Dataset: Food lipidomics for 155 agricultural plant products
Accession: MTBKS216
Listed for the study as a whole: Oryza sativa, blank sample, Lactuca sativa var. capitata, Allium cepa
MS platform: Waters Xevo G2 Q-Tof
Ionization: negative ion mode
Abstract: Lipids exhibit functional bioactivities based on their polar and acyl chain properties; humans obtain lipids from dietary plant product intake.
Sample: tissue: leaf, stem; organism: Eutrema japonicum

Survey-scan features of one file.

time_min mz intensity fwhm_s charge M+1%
0.34 226.998 1.0e3 3 - -
0.34 285.041 9.1e2 8 - -
0.34 117.018 7.2e2 5 - -
0.35 370.070 1.4e3 3 1 23
0.35 100.932 9.5e2 6 - -
0.35 158.977 7.7e2 2 - -
0.36 176.843 2.0e3 4 - -
0.36 178.841 2.7e3 3 - -
0.37 180.840 1.6e3 6 - -
0.37 158.974 7.7e2 2 - -
0.37 204.000 7.4e2 3 - -
0.38 256.958 7.7e2 3 - -
0.38 219.024 9.1e2 8 - -
0.39 221.842 1.0e3 2 - -
0.39 210.949 2.0e3 3 - -
0.39 219.845 1.6e3 2 - -
0.40 206.975 2.9e3 3 - -
0.40 178.977 1.5e3 6 - -
0.40 146.937 9.6e2 3 - -
0.41 206.972 2.3e3 4 - -
0.41 146.941 1.2e3 3 - -
0.41 190.928 9.5e2 2 - -
0.41 178.842 2.0e3 12 - -
0.48 221.841 7.7e2 3 - -
0.52 160.838 8.0e2 1 - -
0.56 219.845 1.3e3 9 - -
0.62 180.840 9.6e2 3 - -
0.63 219.846 1.1e3 10 - -
0.68 178.840 1.4e3 5 - -
0.68 219.843 9.7e2 4 - -
0.72 221.842 8.1e2 10 - -
0.72 176.844 8.7e2 3 - -
0.78 176.842 8.6e2 3 - -
0.83 221.842 7.7e2 8 - -
0.84 178.842 1.5e3 33 - -
0.89 219.847 1.1e3 4 - -
0.94 221.843 7.5e2 9 - -
1.03 176.843 1.1e3 9 - -
1.10 219.846 1.2e3 17 - -
1.11 180.840 8.6e2 10 - -
1.13 221.843 8.0e2 4 - -
1.14 197.805 7.9e2 1 - -
1.22 320.721 8.8e2 1 - -
1.28 219.848 1.2e3 3 - -
1.32 221.842 9.8e2 5 - -
1.35 474.266 7.7e2 5 1 46
1.38 219.845 1.1e3 11 - -
1.38 221.843 8.9e2 3 - -
1.46 178.842 1.3e3 15 - -
1.49 219.847 7.9e2 4 - -
1.53 178.842 1.5e3 13 - -
1.71 180.840 7.4e2 11 - -
1.74 100.929 7.8e2 1 - -
1.74 197.809 7.2e2 7 - -
1.76 221.843 8.2e2 4 - -
1.78 178.842 1.3e3 10 - -
1.78 293.212 8.1e2 3 - -
1.82 485.283 8.5e3 4 1 37
1.86 178.840 1.3e3 2 - -
1.88 613.229 1.2e3 3 1 49
1.92 249.187 7.3e2 3 - -
1.94 176.843 1.1e3 21 - -
1.96 180.840 9.9e2 4 - -
1.97 221.844 7.7e2 4 - -
2.00 176.842 9.4e2 4 - -
2.03 221.842 9.2e2 9 - -
2.05 176.845 9.6e2 7 - -
2.07 195.810 8.4e2 3 - -
2.07 197.808 7.9e2 4 - -
2.16 611.376 3.2e3 5 1 21
2.17 493.294 6.3e3 4 1 28
2.17 180.839 8.2e2 3 - -
2.18 610.372 8.6e3 5 - -
2.19 550.352 1.3e3 4 - -
2.20 550.346 8.5e2 3 - -
2.24 197.808 9.9e2 9 - -
2.27 221.845 7.5e2 3 - -
2.33 591.262 9.0e2 4 - -
2.34 178.845 1.3e3 2 - -
2.36 221.844 8.7e2 7 - -
2.37 221.841 8.5e2 6 - -
2.38 219.845 1.1e3 13 - -
2.40 277.217 1.2e4 3 1 24
2.40 440.051 7.6e2 4 - -
2.41 278.217 1.8e3 4 - -
2.46 195.811 8.0e2 1 - -
2.51 219.846 9.8e2 5 - -
2.53 176.843 1.2e3 16 - -
2.55 158.973 1.1e3 3 - -
2.58 100.933 1.2e3 16 - -
2.58 180.841 7.5e2 9 - -
2.59 158.976 7.5e2 1 - -
2.66 533.255 1.6e3 4 1 38
2.68 219.846 8.6e2 7 - -
2.68 279.233 1.1e3 3 1 20
2.69 176.843 1.0e3 5 - -
2.69 195.809 7.2e2 7 - -
2.71 197.808 1.0e3 11 - -
2.72 967.583 1.1e3 2 - -
2.77 854.511 9.1e2 1 1 50
